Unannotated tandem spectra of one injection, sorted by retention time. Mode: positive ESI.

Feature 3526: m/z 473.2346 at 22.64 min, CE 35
133.1480;17,
174.9785;14,
208.8236;6,
240.9033;5,
253.2042;4,
258.0653;8,
258.8551;12,
259.7821;4,
265.1152;100,
294.9692;34,
340.6531;30,
368.4485;14,
427.3165;19,
455.2231;26

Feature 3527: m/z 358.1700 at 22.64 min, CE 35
114.9326;8,
178.8791;3,
208.9323;11,
258.0823;6,
258.8542;36,
293.7330;5,
294.9770;100,
340.7219;52

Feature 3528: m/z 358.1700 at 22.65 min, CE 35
114.9366;9,
150.9924;2,
179.1563;3,
208.9772;14,
240.9666;2,
258.1892;14,
258.9642;31,
260.0161;2,
293.7392;6,
294.9241;100,
296.0102;12,
313.0496;2,
341.2213;25,
341.9816;4

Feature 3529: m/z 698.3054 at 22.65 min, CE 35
238.8311;12,
356.1384;53,
415.8611;43,
446.3550;19,
452.3893;33,
514.5143;28,
536.1075;26,
562.4969;11,
566.3350;38,
580.0995;15,
654.2390;86,
667.1223;22,
689.0335;100

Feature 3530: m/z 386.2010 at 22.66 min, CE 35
115.0802;35,
256.1529;14,
257.9963;17,
258.7337;18,
268.0533;13,
271.0839;15,
294.1287;14,
294.8779;100,
296.0458;16,
342.9781;23,
345.0807;50,
358.3757;29,
368.3251;88,
371.4173;12

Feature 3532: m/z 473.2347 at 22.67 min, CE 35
133.1080;22,
175.1064;10,
208.8261;4,
221.1338;3,
241.1834;3,
252.9848;4,
258.8105;27,
265.2696;100,
294.9753;28,
340.9699;16,
360.1818;3,
427.3862;9,
444.4656;3,
455.1458;10

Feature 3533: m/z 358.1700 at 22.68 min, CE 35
114.8959;10,
150.0767;4,
162.8957;4,
178.8558;3,
208.9525;11,
226.0758;3,
240.8902;3,
258.1401;11,
258.9944;30,
295.0481;100,
312.3654;2,
314.3824;3,
340.7700;65

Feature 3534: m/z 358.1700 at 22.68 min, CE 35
114.9404;7,
132.8844;3,
151.1614;2,
208.8880;13,
241.0100;3,
258.0856;5,
258.7720;32,
259.9599;4,
294.8958;100,
296.0481;15,
313.1523;2,
340.6990;71,
341.8557;7

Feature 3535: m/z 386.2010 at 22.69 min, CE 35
178.9690;12,
223.0921;13,
236.1112;13,
253.0614;16,
254.1747;14,
258.7858;35,
265.3264;21,
268.1670;10,
294.1879;10,
294.9086;31,
327.1254;14,
367.7451;100,
370.8867;26,
377.8197;16

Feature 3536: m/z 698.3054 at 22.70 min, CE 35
269.3023;27,
484.1249;29,
499.5450;27,
550.0144;100,
580.5436;86,
616.4520;36,
630.9026;38,
662.3906;42,
668.1809;19

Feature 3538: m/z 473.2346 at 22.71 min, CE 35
133.0911;21,
175.0010;15,
241.1899;8,
253.2780;4,
258.2148;7,
259.0770;7,
265.0398;100,
295.0514;32,
311.3100;4,
339.8975;4,
340.9541;16,
368.7473;5,
426.9007;10,
455.4067;6

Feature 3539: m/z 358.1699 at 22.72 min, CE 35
114.9367;10,
150.0369;4,
162.9684;2,
178.8844;5,
208.9548;13,
226.0386;4,
241.1537;3,
258.0069;7,
258.9010;42,
294.2131;12,
294.9553;100,
339.7577;9,
340.6968;70

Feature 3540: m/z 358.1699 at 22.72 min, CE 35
115.0192;8,
151.0926;3,
178.8369;3,
208.9091;10,
227.1212;3,
240.9457;3,
258.1230;9,
258.8325;32,
259.8600;4,
294.8859;100,
296.0239;9,
338.8769;2,
341.6937;6

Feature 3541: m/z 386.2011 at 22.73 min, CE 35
178.0902;22,
237.1179;22,
238.1134;16,
254.0125;18,
256.1605;17,
259.1269;48,
266.0377;67,
292.2273;19,
294.9024;76,
297.3494;17,
330.3114;18,
342.2229;34,
368.0720;100,
384.1289;19

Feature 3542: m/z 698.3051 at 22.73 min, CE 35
511.4767;60,
532.2106;94,
549.9495;34,
566.0392;85,
569.4849;100,
593.8538;72,
608.5724;50,
634.1869;64,
679.5562;53,
680.9523;52

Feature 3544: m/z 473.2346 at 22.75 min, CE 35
133.0523;12,
175.1438;7,
221.0717;2,
259.1019;11,
265.0157;100,
295.1807;19,
341.2457;7,
358.3010;3,
368.0484;3,
373.0801;2,
385.2280;4,
427.0309;5,
455.1813;14,
463.5614;2

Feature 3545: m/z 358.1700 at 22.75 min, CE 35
114.9689;11,
150.0448;4,
178.8634;5,
208.9149;12,
226.0517;4,
240.9627;3,
258.0053;9,
258.8918;43,
276.2661;3,
295.1617;100,
339.7528;11,
340.6526;85

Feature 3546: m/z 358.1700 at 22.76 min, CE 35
114.9874;11,
162.9816;3,
178.8278;3,
208.8016;11,
240.9287;3,
257.8978;6,
258.7845;40,
259.9450;6,
295.0215;100,
296.0327;22,
312.6741;3,
339.7639;11,
340.7471;88,
341.9923;9

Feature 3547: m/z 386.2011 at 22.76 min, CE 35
163.1019;16,
178.1330;24,
254.1479;20,
258.8478;31,
265.2157;31,
266.1252;26,
273.1044;18,
294.8403;67,
331.2109;21,
337.2773;21,
350.1856;36,
366.0927;44,
367.7073;100,
371.2992;28

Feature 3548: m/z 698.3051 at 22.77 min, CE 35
221.0617;13,
313.2371;10,
357.2079;9,
385.3318;40,
392.4384;26,
462.0035;16,
468.2424;45,
536.4835;8,
579.9922;100,
608.4252;55,
670.7601;41,
679.5320;10

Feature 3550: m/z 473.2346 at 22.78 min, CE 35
133.1001;28,
175.1183;13,
208.8961;6,
221.0927;3,
240.7709;4,
252.9578;5,
259.2791;4,
265.0206;100,
294.9146;30,
340.8611;26,
368.0685;3,
369.1179;10,
427.0430;9,
455.0049;15

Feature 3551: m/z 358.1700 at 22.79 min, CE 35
114.9379;12,
150.1725;2,
178.8200;5,
208.9349;14,
226.0594;3,
228.8202;2,
241.1618;3,
257.7991;4,
258.7274;40,
295.0723;100,
339.3765;7,
340.4228;43,
341.0247;38

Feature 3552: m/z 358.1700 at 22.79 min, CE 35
115.0303;10,
133.0444;2,
145.1228;2,
179.1231;3,
208.8425;12,
227.1543;3,
241.0983;2,
258.7664;33,
259.8152;7,
294.8961;100,
296.0742;17,
339.3993;5,
340.2417;9,
340.9973;77

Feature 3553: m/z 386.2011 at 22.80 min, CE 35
178.2305;15,
222.9022;16,
224.1725;16,
254.7497;15,
266.1710;52,
277.2472;23,
295.3268;19,
296.2874;16,
314.3797;28,
323.1844;20,
343.2945;26,
350.2809;22,
358.1276;41,
368.2817;100

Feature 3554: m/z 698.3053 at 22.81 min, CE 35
312.9172;18,
468.2883;22,
566.0720;74,
622.2972;61,
661.3688;100,
679.7001;29

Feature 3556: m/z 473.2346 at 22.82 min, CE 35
133.0397;16,
161.0568;3,
175.0450;12,
209.2122;6,
241.0830;5,
259.2572;6,
265.2068;100,
295.0017;29,
325.2789;4,
340.7361;13,
368.0094;3,
373.1346;9,
427.1787;10,
455.1861;6

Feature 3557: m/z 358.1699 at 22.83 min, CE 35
114.9539;8,
150.0920;4,
162.9153;3,
178.9896;4,
208.8271;15,
226.0002;5,
257.9520;9,
258.9180;36,
293.3350;3,
295.1287;100,
339.7017;11

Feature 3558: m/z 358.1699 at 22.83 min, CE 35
114.8944;9,
151.0807;4,
208.7726;18,
240.8631;5,
258.2711;14,
258.9500;32,
259.8756;5,
294.2790;9,
294.9576;100,
296.0160;19,
312.9980;5,
340.3382;37,
340.9552;43,
341.8275;12

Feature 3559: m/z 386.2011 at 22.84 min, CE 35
237.1567;11,
238.1913;14,
259.0274;10,
266.2432;62,
273.1987;12,
274.1824;13,
294.3094;15,
295.0492;24,
324.3628;17,
326.3904;13,
344.9665;18,
362.9785;20,
368.1479;100,
376.9494;14

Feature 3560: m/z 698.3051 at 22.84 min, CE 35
261.3301;54,
366.3664;37,
505.4782;42,
508.2908;37,
535.9467;28,
633.7550;47,
652.1987;76,
679.8140;100

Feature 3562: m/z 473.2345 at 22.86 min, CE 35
133.1238;18,
175.1775;12,
208.9668;16,
221.0563;4,
241.1014;11,
257.0611;6,
265.0501;100,
295.0386;26,
302.7943;5,
324.8131;5,
340.9235;30,
368.7281;10,
427.3764;10,
455.2458;12

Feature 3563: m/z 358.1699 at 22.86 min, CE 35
115.0361;8,
150.0545;3,
162.9679;3,
178.8748;3,
208.8568;15,
226.0423;3,
240.8590;3,
258.0195;7,
258.8831;36,
294.3434;22,
295.0724;100,
339.3522;6

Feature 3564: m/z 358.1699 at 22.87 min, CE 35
106.1071;3,
114.9733;9,
178.8138;4,
208.8263;13,
258.0377;6,
258.8169;43,
259.9034;5,
276.9716;3,
294.2224;13,
294.9899;100,
296.0839;22,
313.0489;6,
339.9030;12,
340.7354;79

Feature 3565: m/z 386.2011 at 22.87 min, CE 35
114.9684;31,
258.8559;34,
265.0675;40,
266.1324;70,
286.0244;15,
289.2815;15,
295.1053;78,
314.2007;47,
324.3279;40,
332.1093;39,
341.7373;16,
349.0930;14,
350.2269;17,
368.2670;100

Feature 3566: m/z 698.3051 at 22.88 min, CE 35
256.9976;56,
263.1814;21,
382.1448;18,
454.0073;36,
466.2889;24,
478.5258;29,
516.0297;24,
566.3231;75,
592.0465;46,
603.8319;26,
653.6903;58,
658.7214;100,
679.4030;43

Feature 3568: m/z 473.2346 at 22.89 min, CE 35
133.1366;18,
175.1083;9,
219.1029;4,
259.0270;9,
265.1289;100,
291.0416;3,
294.8583;33,
340.6764;14,
341.4181;5,
368.7289;7,
373.1140;5,
427.1639;8,
432.3141;5,
455.4823;4

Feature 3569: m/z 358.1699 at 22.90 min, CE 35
115.0516;9,
150.0408;3,
162.9808;2,
178.8156;4,
226.0012;3,
240.9044;5,
257.8643;7,
258.8039;39,
276.8092;2,
293.1608;4,
295.0969;100,
341.3794;3

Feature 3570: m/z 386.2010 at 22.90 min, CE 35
265.1565;20,
266.0271;40,
295.0599;36,
296.0492;22,
302.0311;14,
314.1511;19,
322.2189;12,
324.3172;13,
340.4174;69,
345.2478;20,
367.3953;38,
368.1902;100,
371.1761;14,
376.3424;17

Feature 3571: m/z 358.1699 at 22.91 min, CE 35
114.9928;9,
151.1652;3,
178.9491;5,
208.7797;17,
226.9793;4,
241.0003;4,
258.7950;41,
259.8411;4,
293.7377;8,
294.9607;100,
296.1341;17,
340.1615;10,
340.8112;78,
341.8058;10

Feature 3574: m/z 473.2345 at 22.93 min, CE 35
133.1640;9,
175.1508;15,
241.0882;5,
265.0818;100,
275.2538;6,
294.7209;28,
311.2683;5,
340.7608;16,
360.3311;5,
396.7212;10,
401.2872;5,
427.1769;6,
455.0581;9,
464.0119;7

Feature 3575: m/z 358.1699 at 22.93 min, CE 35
114.9439;8,
178.8328;2,
208.7617;13,
257.1118;2,
259.0024;25,
294.9489;100,
340.4147;41,
341.0350;29

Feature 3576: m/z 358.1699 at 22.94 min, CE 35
114.9091;7,
151.0111;3,
178.8258;3,
208.8420;16,
226.9916;3,
258.0651;7,
258.8292;36,
259.8405;6,
294.3380;21,
294.9987;100,
296.0097;19,
313.0027;4,
340.4219;60,
341.1121;46

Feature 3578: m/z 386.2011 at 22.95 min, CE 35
209.1124;7,
220.1485;7,
247.1190;6,
265.0876;20,
266.1780;26,
295.0236;7,
296.2204;7,
324.3117;25,
338.1221;6,
342.0807;18,
353.7066;7,
364.0325;7,
364.6667;6,
368.3518;100

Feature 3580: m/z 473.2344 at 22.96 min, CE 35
133.0689;21,
163.1645;4,
175.2029;15,
208.9891;4,
221.1396;4,
258.7354;13,
264.2031;11,
265.0533;100,
275.3055;4,
295.0379;18,
340.8062;11,
427.2503;17,
455.1433;13,
456.2180;7

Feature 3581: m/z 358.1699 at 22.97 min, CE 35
114.9152;11,
150.0540;4,
162.8994;2,
208.9368;13,
225.9328;3,
257.8685;5,
258.7570;39,
294.2106;15,
295.0188;100,
339.9918;25,
340.8390;54

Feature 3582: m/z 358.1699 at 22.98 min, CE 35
115.0201;10,
151.1042;4,
209.0201;12,
241.0269;4,
258.2152;15,
258.9257;26,
259.9977;6,
294.3227;20,
294.9955;100,
296.0877;15,
313.1355;4,
314.3723;3,
340.3031;45,
341.0871;56

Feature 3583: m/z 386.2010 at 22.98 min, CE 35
265.1432;18,
266.1700;33,
287.1122;8,
295.0505;27,
314.3734;8,
325.9321;8,
326.6879;13,
341.9146;8,
344.9353;14,
350.1955;17,
357.9987;12,
367.2500;26,
368.3038;100,
377.3008;8

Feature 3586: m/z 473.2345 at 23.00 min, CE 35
133.0586;16,
145.0527;5,
175.1377;8,
221.2604;6,
258.7965;12,
265.0876;100,
294.9694;19,
341.2065;8,
368.7921;11,
383.2484;6,
427.1857;6,
454.2797;10,
455.3513;12,
458.4215;10

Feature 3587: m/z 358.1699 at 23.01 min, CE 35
115.0387;12,
133.0235;4,
162.8825;4,
178.8940;3,
208.9282;15,
225.7859;4,
258.2076;12,
258.8865;43,
295.1779;94,
312.3536;2,
338.8899;3,
339.8508;12,
340.7324;100

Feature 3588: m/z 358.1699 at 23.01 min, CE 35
114.9438;8,
151.0648;3,
162.9619;3,
208.7871;16,
227.1691;4,
258.2676;15,
259.1044;39,
294.3115;22,
295.0272;100,
296.0029;19,
313.1475;6,
340.2732;56,
340.9207;34

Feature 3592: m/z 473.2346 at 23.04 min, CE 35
132.9217;11,
211.2221;7,
221.0749;6,
241.2132;9,
258.9223;30,
265.0681;100,
294.9071;31,
340.7799;30,
343.3969;9,
369.2019;9,
426.8176;10,
427.4499;8,
445.1920;8,
454.9797;25

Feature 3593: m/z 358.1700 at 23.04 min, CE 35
115.0488;12,
133.0685;2,
150.0790;2,
178.8207;4,
208.7695;19,
225.9356;3,
240.8034;5,
258.2191;15,
258.9539;38,
292.7203;3,
295.1504;98,
338.1517;2,
340.0927;8,
340.7636;100

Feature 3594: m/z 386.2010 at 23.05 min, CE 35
114.8674;14,
178.1838;12,
205.0891;26,
220.1902;13,
223.2767;17,
258.8220;15,
265.1530;47,
266.0706;71,
290.8153;11,
295.1746;13,
314.2266;13,
350.3267;30,
367.1503;37,
368.2779;100

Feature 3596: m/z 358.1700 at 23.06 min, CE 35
114.9550;10,
133.0021;3,
151.1229;3,
179.0422;3,
209.0396;10,
240.9159;3,
257.7938;3,
258.7776;39,
259.8424;5,
294.8840;100,
296.0380;11,
339.9968;14,
340.7259;69,
341.8087;11

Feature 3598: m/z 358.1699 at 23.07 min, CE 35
114.9595;13,
150.0706;3,
178.7899;6,
208.9142;17,
226.0413;3,
241.1082;3,
257.8615;7,
258.7491;36,
268.2116;3,
277.0042;4,
295.1526;100,
296.3297;3,
340.0965;8,
340.7493;93

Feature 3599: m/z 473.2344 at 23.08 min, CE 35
133.0589;15,
175.1376;8,
203.0208;6,
247.2906;7,
258.9924;20,
265.1216;100,
295.0011;31,
340.7400;22,
369.0496;11,
413.4612;6,
427.1063;9,
429.2120;7,
437.1233;7,
455.3003;29

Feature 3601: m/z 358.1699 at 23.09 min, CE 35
114.9876;10,
163.0166;3,
178.9512;2,
208.8488;11,
240.9474;3,
258.0325;8,
258.8387;29,
259.9916;5,
293.3245;2,
294.9214;100,
295.9539;14,
312.9784;3,
341.1560;19,
341.8577;8

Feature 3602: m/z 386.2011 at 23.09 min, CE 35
177.0396;8,
205.0424;14,
223.1980;8,
229.2315;7,
248.2479;10,
258.8973;7,
265.1739;31,
266.0183;58,
295.0819;15,
341.3303;7,
350.2621;24,
367.3422;20,
368.2607;100,
376.1385;7

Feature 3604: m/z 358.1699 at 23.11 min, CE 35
114.9803;10,
150.1495;2,
225.9932;3,
240.8671;3,
257.7803;7,
258.7332;39,
277.0822;3,
294.2665;11,
294.9472;100,
314.3416;2,
339.8745;18,
340.7945;69

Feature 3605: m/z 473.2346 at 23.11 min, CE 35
132.9839;13,
202.9636;7,
247.1335;12,
253.2839;10,
259.1047;11,
265.2343;100,
294.8054;27,
324.9600;12,
340.8465;36,
372.9249;9,
375.1659;9,
429.0080;8,
450.9648;8,
454.9315;48

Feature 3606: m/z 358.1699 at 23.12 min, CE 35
115.0285;9,
151.0334;4,
208.8259;11,
257.1978;3,
258.1978;8,
258.8797;28,
259.7998;6,
294.9108;100,
296.1075;19,
312.8193;6,
314.8791;4,
339.9259;5,
340.6920;86,
341.8393;11

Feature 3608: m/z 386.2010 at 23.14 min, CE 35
206.1853;10,
219.2254;11,
220.1029;13,
223.1420;8,
247.9553;13,
259.1669;9,
266.2557;53,
294.9338;15,
331.7122;7,
332.3414;9,
340.4224;32,
342.7888;8,
350.2230;34,
368.1349;100

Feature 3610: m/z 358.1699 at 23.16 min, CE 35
114.9400;6,
162.8691;3,
208.8164;13,
226.0935;3,
258.1523;14,
258.9562;34,
276.8931;3,
293.3378;2,
295.1113;100,
297.9626;2,
312.2851;2,
315.2552;2,
339.7329;14,
340.6584;92

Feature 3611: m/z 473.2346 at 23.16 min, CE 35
133.0888;10,
175.0626;15,
191.1014;7,
221.0243;5,
241.0078;15,
247.2916;9,
259.1482;15,
265.0569;100,
294.8849;17,
340.7656;16,
356.9814;9,
426.7598;12,
443.4855;6,
455.2969;29

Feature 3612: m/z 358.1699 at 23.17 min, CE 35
115.0224;8,
132.9254;2,
151.1422;4,
178.8411;4,
208.1938;3,
208.8603;12,
241.1661;2,
258.2676;8,
258.9130;30,
259.8775;4,
293.0853;2,
294.9114;100,
296.1248;19,
313.0438;7

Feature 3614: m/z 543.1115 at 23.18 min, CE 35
233.0882;6,
309.1115;12,
319.1456;6,
336.2599;9,
337.0781;100,
395.1707;2,
412.2209;8,
413.1038;63,
425.1389;5,
525.2168;11

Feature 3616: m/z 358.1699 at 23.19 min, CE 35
106.0729;3,
115.0122;7,
132.8793;2,
150.0474;4,
179.0929;2,
209.1440;5,
225.9670;5,
241.0786;4,
257.7532;3,
258.8000;45,
294.3649;31,
295.1163;100,
312.3469;2

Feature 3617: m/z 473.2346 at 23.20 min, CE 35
133.0929;33,
175.1367;18,
247.1615;20,
259.2552;9,
265.1152;100,
295.0009;13,
325.3010;6,
340.8847;11,
359.0348;7,
388.4236;10,
427.2231;9,
431.9274;8,
454.8144;16,
462.7730;8

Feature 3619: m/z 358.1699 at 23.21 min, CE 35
115.0197;7,
151.0544;3,
163.0067;4,
178.9304;4,
208.8022;10,
241.1924;4,
258.0597;7,
258.8310;30,
259.8766;4,
294.8965;100,
295.9398;15,
340.2414;50,
340.9823;56,
341.8366;6

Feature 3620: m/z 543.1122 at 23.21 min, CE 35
233.0614;7,
309.1409;10,
319.0735;6,
336.9915;100,
412.3141;12,
413.1290;66,
425.0926;4,
524.5102;2,
525.3628;11

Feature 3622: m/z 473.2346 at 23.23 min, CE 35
133.0339;17,
175.1607;12,
247.1689;23,
259.0297;7,
265.1466;100,
295.1049;24,
339.1157;6,
340.7904;15,
357.2343;5,
395.0792;5,
431.4473;6,
455.1289;34,
456.1289;5,
461.2397;5

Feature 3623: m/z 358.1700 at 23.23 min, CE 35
114.9817;8,
150.0498;2,
179.0746;3,
208.7744;13,
226.1269;5,
240.9333;3,
257.8348;4,
294.8857;100,
312.3363;3,
338.2920;2,
339.8467;19,
340.7115;55

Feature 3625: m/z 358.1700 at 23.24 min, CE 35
114.9721;8,
151.0576;4,
178.9868;4,
208.8607;14,
210.1516;2,
227.1999;4,
240.9179;3,
259.9206;4,
295.0127;100,
296.1300;16,
313.0874;3,
340.0589;20,
340.8169;80,
341.9732;7

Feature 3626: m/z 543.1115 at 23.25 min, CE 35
233.1568;8,
309.1144;11,
319.0536;7,
336.0656;7,
337.1781;100,
395.1638;3,
412.3377;14,
413.1512;70,
425.1406;5,
525.2932;13

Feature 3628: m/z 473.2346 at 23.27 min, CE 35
133.0864;18,
162.9874;6,
175.0535;8,
259.2200;15,
265.0956;100,
295.1593;34,
325.3962;5,
340.9284;21,
342.9088;7,
355.1432;11,
373.0932;13,
427.0543;11,
454.7730;18,
455.3905;10

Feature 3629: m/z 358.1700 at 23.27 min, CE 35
115.0013;9,
150.1964;3,
208.7932;17,
226.1997;3,
241.1273;3,
258.1165;12,
258.9024;31,
276.9826;4,
294.2787;20,
294.9758;100,
314.3044;3,
339.2592;7,
340.0880;11,
340.7757;71

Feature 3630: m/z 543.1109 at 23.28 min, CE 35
233.0830;6,
309.0525;12,
319.1212;5,
337.0026;100,
412.3123;11,
413.1693;61,
425.1295;5,
525.2734;12

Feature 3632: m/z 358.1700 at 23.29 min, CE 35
114.9877;9,
208.7680;17,
227.1609;4,
240.8027;5,
257.8768;5,
258.8706;53,
260.0883;4,
295.0726;85,
295.8953;17,
313.2556;5,
315.0342;7,
340.0191;20,
340.8032;100,
342.1019;8

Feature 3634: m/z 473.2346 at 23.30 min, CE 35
133.0447;18,
175.1619;10,
247.0403;16,
258.7162;17,
265.0695;100,
294.9190;50,
311.3184;9,
340.8130;14,
343.0611;8,
408.2094;6,
411.3822;6,
436.9001;7,
446.1601;6,
455.1472;7

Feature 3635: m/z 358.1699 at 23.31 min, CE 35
114.9182;11,
133.0026;2,
144.9828;4,
150.1095;5,
162.8682;4,
178.8454;3,
208.9110;16,
258.2357;10,
258.9092;44,
293.3267;4,
295.0817;100,
339.4122;15,
340.0607;12,
340.7294;88

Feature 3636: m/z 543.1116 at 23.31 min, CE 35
233.0673;8,
309.1835;11,
319.2335;6,
336.3163;15,
337.1133;100,
395.1754;2,
412.3080;14,
413.1390;77,
425.1693;2,
524.3935;2,
525.2965;12

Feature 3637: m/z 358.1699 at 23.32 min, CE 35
114.8952;6,
132.9904;4,
151.0027;7,
208.9740;8,
227.0288;4,
258.8103;45,
259.9548;5,
277.0301;2,
294.9157;100,
296.1719;18,
313.1061;8,
339.8840;14,
340.8852;83,
350.2050;3

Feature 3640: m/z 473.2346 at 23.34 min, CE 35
132.9682;20,
175.2156;10,
239.0151;6,
247.1611;8,
258.7239;12,
265.3122;100,
295.0353;31,
340.7847;16,
357.1665;7,
360.0887;8,
427.3953;8,
432.1461;7,
454.3552;9,
455.1572;12

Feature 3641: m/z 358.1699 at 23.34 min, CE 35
115.0023;9,
150.1124;4,
178.9546;5,
208.8492;12,
226.1656;4,
241.1569;3,
258.2595;12,
258.8605;22,
277.2296;2,
286.2805;2,
294.0748;10,
295.0328;100,
340.0122;24,
340.7794;56

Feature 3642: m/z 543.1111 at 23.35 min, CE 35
233.0924;7,
309.1337;11,
319.1338;6,
336.1727;12,
337.0938;100,
412.1322;12,
413.1331;74,
524.4122;3,
525.3170;14

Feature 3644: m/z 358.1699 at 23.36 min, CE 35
114.9510;10,
179.0027;3,
208.8412;15,
257.8916;3,
258.7910;38,
259.9707;9,
294.2992;7,
294.9374;86,
296.0324;22,
313.0033;9,
314.8299;4,
340.0119;5,
340.6889;100,
341.7447;17

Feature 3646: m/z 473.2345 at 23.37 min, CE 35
133.1305;17,
175.2260;12,
223.2694;3,
265.0558;100,
294.0114;6,
295.0341;28,
303.1175;3,
340.9137;9,
392.6846;4,
393.3492;3,
426.6860;3,
448.7319;3,
454.4795;3,
455.3618;11

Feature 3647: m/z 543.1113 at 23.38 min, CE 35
233.1750;6,
309.1344;12,
319.2194;4,
336.0563;10,
337.1000;100,
412.2905;12,
413.2275;66,
525.3342;12

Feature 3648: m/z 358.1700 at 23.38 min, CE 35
114.9407;7,
132.8836;3,
149.9371;2,
163.0080;3,
178.8262;4,
208.8114;17,
226.2432;6,
259.0598;26,
277.2713;2,
294.3304;32,
295.0192;81,
314.3738;3,
340.1151;9,
340.7228;100

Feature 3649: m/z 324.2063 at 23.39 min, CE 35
212.0971;3,
268.1835;100

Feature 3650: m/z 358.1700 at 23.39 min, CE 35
115.0966;9,
133.0025;3,
151.0338;4,
178.9689;4,
208.8518;20,
209.8156;3,
227.1488;3,
258.7495;49,
259.7600;5,
294.8855;100,
295.9850;22,
312.9155;9,
318.0677;3,
352.8848;3

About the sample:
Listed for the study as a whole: Petroselinum crispum, blank sample
Mass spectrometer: LTQ-FT (Thermo Fisher Scientific)
Sample: organism: Petroselinum crispum; tissue: root; treatment: cultivation shelf grown, 15N labeled
Data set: LC-MS analysis of parsley
